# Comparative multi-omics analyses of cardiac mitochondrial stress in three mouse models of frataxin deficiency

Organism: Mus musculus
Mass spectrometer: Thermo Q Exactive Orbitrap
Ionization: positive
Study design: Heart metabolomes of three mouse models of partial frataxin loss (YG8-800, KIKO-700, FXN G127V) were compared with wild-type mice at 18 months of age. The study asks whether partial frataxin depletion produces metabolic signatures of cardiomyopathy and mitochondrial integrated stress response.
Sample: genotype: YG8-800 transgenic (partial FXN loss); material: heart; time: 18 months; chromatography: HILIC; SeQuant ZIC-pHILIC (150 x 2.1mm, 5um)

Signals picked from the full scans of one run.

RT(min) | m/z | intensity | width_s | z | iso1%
0.54 | 88.112 | 4.3e4 | 62 | - | -
0.90 | 130.123 | 7.7e4 | 30 | - | -
0.90 | 101.107 | 2.6e4 | 39 | - | -
1.15 | 125.071 | 4.0e5 | 17 | - | -
1.44 | 153.066 | 2.9e4 | 30 | - | -
1.46 | 115.123 | 5.0e4 | 24 | - | -
1.46 | 144.927 | 3.2e4 | 82 | - | -
1.62 | 128.953 | 1.4e5 | 91 | - | -
1.64 | 153.066 | 2.7e4 | 29 | - | -
1.69 | 80.948 | 5.7e4 | 94 | - | -
1.78 | 654.331 | 4.6e4 | 8 | 1 | 35
1.78 | 680.479 | 2.4e4 | 5 | - | -
1.80 | 610.183 | 5.1e4 | 12 | 1 | 61
1.80 | 685.203 | 3.6e4 | 9 | - | -
1.80 | 599.389 | 3.6e4 | 7 | - | -
1.80 | 537.165 | 3.5e4 | 11 | - | -
1.80 | 554.175 | 3.2e4 | 12 | 1 | 46
1.80 | 686.202 | 2.7e4 | 9 | - | -
1.82 | 449.348 | 1.7e5 | 13 | 1 | 33
1.82 | 430.243 | 3.9e4 | 11 | - | -
1.84 | 398.240 | 1.5e5 | 12 | - | -
1.84 | 421.316 | 1.2e5 | 11 | 1 | 22
1.84 | 768.537 | 1.2e5 | 11 | 1 | 49
1.84 | 699.405 | 8.2e4 | 8 | 1 | 32
1.84 | 350.206 | 4.8e4 | 9 | - | -
1.84 | 414.214 | 4.2e4 | 14 | - | -
1.84 | 377.191 | 3.7e4 | 9 | - | -
1.84 | 471.306 | 2.7e4 | 8 | - | -
1.84 | 629.327 | 2.4e4 | 8 | - | -
1.84 | 454.290 | 2.4e4 | 9 | - | -
1.87 | 354.284 | 1.8e5 | 15 | 1 | 19
1.87 | 571.322 | 8.2e4 | 12 | 1 | 31
1.87 | 392.253 | 6.4e4 | 12 | - | -
1.87 | 473.264 | 6.1e4 | 10 | - | -
1.87 | 409.280 | 4.2e4 | 11 | - | -
1.87 | 81.046 | 3.2e4 | 5 | - | -
1.87 | 319.186 | 3.0e4 | 9 | - | -
1.87 | 483.306 | 2.4e4 | 9 | - | -
1.89 | 432.237 | 2.0e5 | 14 | 1 | 28
1.89 | 404.218 | 4.5e4 | 14 | 1 | 41
1.89 | 455.238 | 3.5e4 | 12 | - | -
1.89 | 472.265 | 2.7e4 | 9 | - | -
1.91 | 415.210 | 1.4e5 | 12 | 1 | 29
1.91 | 387.192 | 1.2e5 | 15 | - | -
1.91 | 486.280 | 4.1e4 | 10 | - | -
1.91 | 469.254 | 3.6e4 | 13 | - | -
1.91 | 598.296 | 3.6e4 | 10 | - | -
1.91 | 311.126 | 3.3e4 | 7 | - | -
1.91 | 505.311 | 2.9e4 | 8 | - | -
1.91 | 366.284 | 2.9e4 | 9 | - | -
1.91 | 259.169 | 2.8e4 | 12 | - | -
1.93 | 387.179 | 3.4e5 | 13 | 1 | 23
1.93 | 445.232 | 1.2e5 | 9 | 1 | 26
1.93 | 170.129 | 3.5e4 | 20 | - | -
1.93 | 316.320 | 3.3e4 | 10 | - | -
1.93 | 294.227 | 2.9e4 | 10 | - | -
1.93 | 425.135 | 2.9e4 | 9 | - | -
1.95 | 291.216 | 8.5e4 | 10 | - | -
1.95 | 308.242 | 8.4e4 | 10 | - | -
1.95 | 328.211 | 3.0e4 | 10 | - | -
1.95 | 239.164 | 2.6e4 | 8 | - | -
1.95 | 555.353 | 2.6e4 | 8 | - | -
1.95 | 267.195 | 2.5e4 | 5 | - | -
1.97 | 205.143 | 1.3e5 | 9 | - | -
1.97 | 306.263 | 1.1e5 | 12 | - | -
1.97 | 409.161 | 6.8e4 | 11 | - | -
1.97 | 409.255 | 6.8e4 | 9 | - | -
1.97 | 288.180 | 6.7e4 | 10 | - | -
1.97 | 222.169 | 6.4e4 | 8 | - | -
1.97 | 230.175 | 6.0e4 | 8 | - | -
1.97 | 213.148 | 5.0e4 | 9 | - | -
1.97 | 261.169 | 3.4e4 | 5 | - | -
1.97 | 159.076 | 3.2e4 | 13 | - | -
1.97 | 253.179 | 3.2e4 | 10 | - | -
1.97 | 300.180 | 2.9e4 | 9 | - | -
1.97 | 308.206 | 2.8e4 | 8 | - | -
1.97 | 378.160 | 2.7e4 | 6 | - | -
1.97 | 509.311 | 2.6e4 | 8 | - | -
1.97 | 295.190 | 2.4e4 | 6 | - | -
1.97 | 267.122 | 2.4e4 | 9 | - | -
2.00 | 384.295 | 2.4e5 | 12 | - | -
2.00 | 288.289 | 1.7e5 | 14 | 1 | 20
2.00 | 442.337 | 9.5e4 | 13 | - | -
2.00 | 123.080 | 9.4e4 | 8 | - | -
2.00 | 418.279 | 9.2e4 | 9 | - | -
2.00 | 487.298 | 8.6e4 | 10 | - | -
2.00 | 343.247 | 8.3e4 | 7 | - | -
2.00 | 643.379 | 7.7e4 | 10 | 1 | 33
2.00 | 386.252 | 6.8e4 | 15 | - | -
2.00 | 423.234 | 6.6e4 | 18 | - | -
2.00 | 393.162 | 4.9e4 | 6 | - | -
2.00 | 209.153 | 4.4e4 | 8 | - | -
2.00 | 323.221 | 4.2e4 | 6 | - | -
2.00 | 557.344 | 3.7e4 | 6 | - | -
2.00 | 501.352 | 3.5e4 | 13 | - | -
2.00 | 179.143 | 3.3e4 | 6 | - | -
2.00 | 533.340 | 3.3e4 | 10 | - | -
2.00 | 402.284 | 3.1e4 | 12 | - | -
2.00 | 137.096 | 2.7e4 | 10 | - | -
2.00 | 360.274 | 2.5e4 | 9 | - | -
2.02 | 672.408 | 4.0e5 | 16 | 2 | 57
2.02 | 474.232 | 4.0e5 | 12 | 1 | 26
2.02 | 233.174 | 2.3e5 | 10 | - | -
2.02 | 738.447 | 1.7e5 | 11 | 2 | 84
2.02 | 371.181 | 1.5e5 | 9 | - | -
2.02 | 249.133 | 1.0e5 | 6 | - | -
2.02 | 695.424 | 9.6e4 | 15 | - | -
2.02 | 760.460 | 8.8e4 | 10 | 2 | 95
2.02 | 231.133 | 8.7e4 | 6 | - | -
2.02 | 331.209 | 7.7e4 | 7 | - | -
2.02 | 267.159 | 6.4e4 | 12 | - | -
2.02 | 367.268 | 5.9e4 | 11 | - | -
2.02 | 782.472 | 5.8e4 | 9 | - | -
2.02 | 460.274 | 5.1e4 | 7 | - | -
2.02 | 227.127 | 4.9e4 | 6 | - | -
2.02 | 868.508 | 4.6e4 | 6 | - | -
2.02 | 246.169 | 4.6e4 | 6 | - | -
2.02 | 624.270 | 3.9e4 | 6 | - | -
2.02 | 167.106 | 3.9e4 | 7 | - | -
2.02 | 302.196 | 3.7e4 | 9 | - | -
2.02 | 155.106 | 3.5e4 | 9 | - | -
2.04 | 326.253 | 3.6e5 | 11 | - | -
2.04 | 694.421 | 3.0e5 | 11 | 2 | 65
2.04 | 297.242 | 2.9e5 | 22 | 1 | 20
2.04 | 716.434 | 2.2e5 | 14 | 2 | 64
2.04 | 191.164 | 1.8e5 | 11 | - | -
2.04 | 294.126 | 1.1e5 | 6 | - | -
2.04 | 115.053 | 1.0e5 | 5 | - | -
2.04 | 266.160 | 1.0e5 | 5 | - | -
2.04 | 221.138 | 9.7e4 | 6 | - | -
2.04 | 351.252 | 8.4e4 | 17 | - | -
2.04 | 116.061 | 8.0e4 | 5 | - | -
2.04 | 401.261 | 7.9e4 | 12 | - | -
2.04 | 425.250 | 7.6e4 | 12 | - | -
2.04 | 244.153 | 6.9e4 | 7 | - | -
2.04 | 511.327 | 6.6e4 | 5 | - | -
2.04 | 445.287 | 5.8e4 | 10 | 2 | 88
2.04 | 214.180 | 5.6e4 | 6 | - | -
2.04 | 323.146 | 5.3e4 | 6 | - | -
2.04 | 423.274 | 5.3e4 | 10 | - | -
2.04 | 381.225 | 5.3e4 | 9 | - | -
2.04 | 173.081 | 5.2e4 | 13 | - | -
2.04 | 250.177 | 5.0e4 | 5 | - | -
2.04 | 171.138 | 5.0e4 | 13 | - | -
2.04 | 467.300 | 4.8e4 | 11 | - | -
2.06 | 317.207 | 3.1e5 | 12 | 1 | 35
2.06 | 228.196 | 3.0e5 | 11 | - | -
2.06 | 562.844 | 2.7e5 | 13 | 2 | 43
2.06 | 585.375 | 2.6e5 | 19 | 1 | 51
2.06 | 234.133 | 2.5e5 | 12 | - | -
2.06 | 279.232 | 2.1e5 | 19 | - | -
2.06 | 283.153 | 1.8e5 | 6 | - | -
2.06 | 277.100 | 1.8e5 | 9 | - | -
2.06 | 319.224 | 1.7e5 | 12 | - | -
2.06 | 258.957 | 1.5e5 | 6 | - | -
2.06 | 367.247 | 1.1e5 | 14 | - | -
2.06 | 385.257 | 9.0e4 | 15 | - | -
2.06 | 420.294 | 8.3e4 | 12 | - | -
2.06 | 318.190 | 8.3e4 | 10 | - | -
2.06 | 465.284 | 8.3e4 | 11 | 2 | 64
2.06 | 238.150 | 8.1e4 | 7 | - | -
2.06 | 251.164 | 7.5e4 | 7 | - | -
2.06 | 460.290 | 4.2e4 | 9 | - | -
2.08 | 152.026 | 3.6e5 | 13 | - | -
2.08 | 207.159 | 3.2e5 | 8 | - | -
2.08 | 299.983 | 2.8e5 | 7 | - | -
2.08 | 736.431 | 2.7e5 | 13 | 1 | 38
2.08 | 238.126 | 2.4e5 | 12 | - | -
2.08 | 238.068 | 2.4e5 | 11 | - | -
2.08 | 421.258 | 2.3e5 | 13 | 2 | 45
2.08 | 443.272 | 2.2e5 | 13 | 2 | 39
2.08 | 238.196 | 1.8e5 | 11 | - | -
2.08 | 238.138 | 1.7e5 | 11 | - | -
2.08 | 383.242 | 1.5e5 | 17 | - | -
2.08 | 333.203 | 1.5e5 | 23 | - | -
2.08 | 379.247 | 1.5e5 | 10 | - | -
2.08 | 224.186 | 1.5e5 | 6 | - | -
2.08 | 372.222 | 1.4e5 | 7 | - | -
2.08 | 696.435 | 1.4e5 | 11 | - | -
2.08 | 466.174 | 1.4e5 | 7 | - | -
2.08 | 518.818 | 1.0e5 | 14 | 2 | 39
2.08 | 474.290 | 9.7e4 | 11 | - | -
2.08 | 242.175 | 8.8e4 | 7 | - | -
2.08 | 825.486 | 6.0e4 | 8 | - | -
2.08 | 588.275 | 4.3e4 | 15 | - | -
2.10 | 165.046 | 2.9e5 | 17 | - | -
2.10 | 540.330 | 2.9e5 | 16 | 2 | 54
2.10 | 268.211 | 2.2e5 | 8 | - | -
2.10 | 422.310 | 1.6e5 | 11 | - | -
2.10 | 191.043 | 1.5e5 | 18 | - | -
2.10 | 123.080 | 1.3e5 | 7 | - | -
2.10 | 740.461 | 5.7e4 | 12 | - | -
2.10 | 113.059 | 5.1e4 | 20 | - | -
2.10 | 572.280 | 4.7e4 | 13 | - | -
2.10 | 400.289 | 3.3e4 | 11 | - | -
2.11 | 562.343 | 3.1e5 | 14 | - | -
2.11 | 399.245 | 2.4e5 | 14 | 2 | 60
2.11 | 165.028 | 2.2e5 | 14 | - | -
2.11 | 116.061 | 1.6e5 | 5 | - | -
2.11 | 780.456 | 1.6e5 | 8 | 1 | 54
